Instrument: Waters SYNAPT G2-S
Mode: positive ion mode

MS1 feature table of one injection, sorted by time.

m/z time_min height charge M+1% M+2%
366.176 1.19 4.8e2 - - -
301.075 1.19 4.7e2 - - -
169.097 1.19 4.3e2 - - -
125.987 1.19 4.3e2 - - -
245.100 1.24 2.8e3 - - -
269.111 1.24 2.5e3 - - -
230.102 1.24 2.4e3 - - -
313.083 1.24 2.0e3 - - -
164.107 1.24 1.9e3 - - -
167.082 1.24 1.7e3 - - -
185.066 1.24 1.7e3 - - -
184.097 1.24 1.7e3 - - -
367.100 1.24 8.3e2 - - -
193.930 1.24 8.1e2 - - -
149.072 1.24 8.0e2 - - -
182.997 1.24 5.0e2 - - -
384.187 1.32 2.0e3 - - -
237.086 1.32 1.5e3 - - -
169.048 1.32 1.3e3 - - -
269.161 1.32 1.0e3 - - -
164.930 1.32 9.3e2 - - -
288.180 1.32 7.6e2 - - -
167.032 1.38 3.0e3 - - -
137.060 1.38 2.7e3 - - -
185.093 1.38 2.5e3 - - -
185.042 1.38 2.1e3 - - -
143.034 1.38 2.0e3 - - -
217.017 1.38 1.9e3 - - -
210.076 1.38 1.8e3 - - -
176.069 1.38 1.6e3 - - -
359.036 1.38 1.3e3 - - -
126.972 1.38 9.5e2 - - -
261.098 1.46 2.9e3 - - -
139.004 1.46 2.4e3 - - -
300.052 1.46 2.1e3 - - -
140.082 1.46 2.0e3 - - -
157.017 1.46 1.6e3 - - -
187.058 1.46 1.2e3 - - -
114.972 1.46 4.8e2 - - -
158.061 1.52 2.9e3 - - -
157.077 1.52 2.8e3 - - -
201.007 1.52 2.4e3 - - -
201.075 1.52 2.0e3 - - -
321.081 1.52 1.1e3 - - -
250.960 1.52 9.2e2 - - -
274.094 1.52 9.1e2 - - -
163.060 1.52 6.6e2 - - -
233.983 1.52 5.5e2 - - -
153.912 1.52 5.3e2 - - -
115.966 1.52 5.2e2 - - -
195.912 1.58 2.2e3 - - -
190.933 1.58 1.5e3 - - -
268.910 1.58 9.9e2 - - -
151.923 1.58 8.5e2 - - -
112.956 1.58 7.1e2 - - -
141.959 1.58 6.9e2 - - -
218.929 1.58 6.8e2 - - -
167.917 1.58 6.7e2 - - -
117.936 1.58 6.1e2 - - -
137.988 1.66 2.6e3 - - -
139.051 1.66 2.2e3 - - -
406.095 1.66 1.4e3 - - -
413.266 1.66 1.2e3 - - -
229.068 1.72 2.5e3 - - -
178.123 1.72 2.4e3 - - -
199.058 1.72 1.2e3 - - -
178.087 1.80 2.9e3 - - -
186.020 1.80 2.9e3 - - -
213.087 1.80 2.7e3 - - -
397.074 1.80 2.7e3 - - -
356.171 1.80 2.1e3 - - -
233.092 1.80 1.9e3 - - -
210.076 1.80 1.9e3 - - -
194.118 1.86 3.0e3 - - -
307.166 1.86 3.0e3 - - -
297.144 1.86 2.9e3 - - -
226.070 1.86 2.6e3 - - -
212.092 1.86 2.6e3 - - -
224.091 1.86 2.5e3 - - -
264.087 1.86 2.1e3 - - -
300.088 1.86 2.1e3 - - -
204.102 1.86 1.8e3 - - -
222.076 1.94 3.1e3 - - -
225.124 1.94 3.0e3 - - -
222.113 1.94 2.8e3 - - -
237.124 1.94 2.8e3 - - -
283.128 1.94 2.8e3 - - -
286.072 1.94 2.8e3 - - -
181.050 1.94 2.8e3 - - -
250.107 1.94 2.4e3 - - -
155.070 1.94 2.3e3 - - -
215.140 1.94 2.3e3 - - -
308.151 1.94 2.2e3 - - -
224.128 1.94 2.2e3 - - -
369.115 1.94 2.1e3 - - -
437.104 2.00 3.1e3 - - -
247.058 2.00 3.0e3 - - -
128.071 2.00 2.8e3 - - -
218.081 2.00 2.5e3 - - -
206.081 2.00 2.5e3 - - -
246.075 2.00 2.5e3 - - -
280.118 2.00 2.3e3 - - -
359.132 2.00 2.2e3 - - -
252.123 2.00 2.1e3 - - -
240.123 2.00 2.0e3 - - -
371.131 2.00 2.0e3 - - -
264.123 2.00 1.9e3 - - -
355.098 2.00 1.5e3 - - -
234.113 2.06 3.0e3 - - -
199.096 2.06 2.9e3 - - -
251.090 2.06 2.9e3 - - -
328.175 2.06 2.7e3 - - -
161.060 2.06 2.6e3 - - -
407.093 2.06 2.6e3 - - -
133.065 2.06 2.3e3 - - -
260.092 2.06 2.3e3 - - -
235.058 2.06 2.2e3 - - -
439.122 2.06 2.0e3 - - -
341.123 2.06 2.0e3 - - -
181.086 2.14 3.1e3 - - -
205.048 2.14 3.0e3 - - -
164.038 2.14 2.6e3 - - -
211.095 2.14 2.2e3 - - -
117.071 2.14 2.2e3 - - -
135.081 2.20 2.3e3 - - -
183.065 2.20 2.2e3 - - -
128.063 2.20 1.3e3 - - -
437.142 2.28 3.0e3 - - -
139.076 2.28 2.2e3 - - -
275.092 2.28 1.8e3 - - -
461.162 2.28 1.7e3 - - -
173.132 2.42 3.1e3 - - -
133.102 2.42 2.9e3 - - -
353.156 2.42 2.5e3 - - -
161.096 2.42 2.5e3 - - -
233.081 2.42 2.4e3 - - -
247.131 2.42 2.4e3 - - -
357.114 2.42 2.3e3 - - -
271.097 2.42 1.9e3 - - -
175.076 2.48 3.0e3 - - -
207.137 2.48 2.6e3 - - -
335.147 2.48 2.2e3 - - -
265.142 2.48 2.0e3 - - -
189.127 2.48 1.9e3 - - -
305.099 2.48 1.9e3 - - -
309.168 2.48 1.8e3 - - -
163.112 2.48 1.5e3 - - -
217.104 2.48 1.1e3 - - -
325.162 2.48 1.1e3 - - -
263.090 2.54 3.1e3 - - -
291.120 2.54 2.6e3 - - -
263.128 2.54 2.2e3 - - -
433.148 2.54 1.8e3 - - -
310.166 2.54 1.4e3 - - -
298.073 2.54 1.4e3 - - -
351.142 2.54 1.4e3 - - -
281.136 2.62 2.8e3 - - -
105.070 2.62 2.8e3 - - -
121.102 2.62 2.5e3 - - -
131.086 2.62 2.4e3 - - -
306.097 2.62 2.3e3 - - -
419.095 2.62 1.9e3 - - -
301.111 2.62 1.8e3 - - -
471.183 2.62 1.8e3 - - -
231.102 2.62 1.4e3 - - -
294.138 2.62 1.3e3 - - -
433.110 2.62 1.2e3 - - -
123.081 2.62 1.2e3 - - -
453.173 2.68 2.2e3 - - -
323.147 2.68 1.9e3 - - -
267.158 2.76 1.7e3 - - -
219.174 2.76 1.2e3 - - -
321.131 2.76 9.1e2 - - -
327.177 2.82 2.0e3 - - -
223.132 2.82 1.7e3 - - -
296.153 2.82 1.7e3 - - -
307.151 2.82 1.4e3 - - -
367.102 2.82 8.3e2 - - -
285.130 2.90 3.0e3 - - -
235.096 2.90 2.4e3 - - -
461.106 2.90 1.9e3 - - -
445.167 2.90 1.6e3 - - -
297.129 2.90 1.5e3 - - -
313.107 2.90 9.2e2 - - -
414.268 2.90 8.6e2 - - -
233.116 2.96 3.1e3 - - -
425.140 2.96 2.8e3 - - -
303.084 2.96 2.6e3 - - -
253.142 2.96 2.1e3 - - -
405.116 2.96 1.6e3 - - -
201.164 2.96 1.2e3 - - -
295.152 3.02 3.0e3 - - -
425.104 3.02 2.7e3 - - -
411.234 3.02 1.1e3 - - -
297.168 3.02 1.1e3 - - -
449.140 3.02 1.1e3 - - -
469.168 3.10 3.1e3 - - -
231.138 3.10 3.0e3 - - -
407.130 3.10 2.4e3 - - -
201.125 3.10 1.7e3 - - -
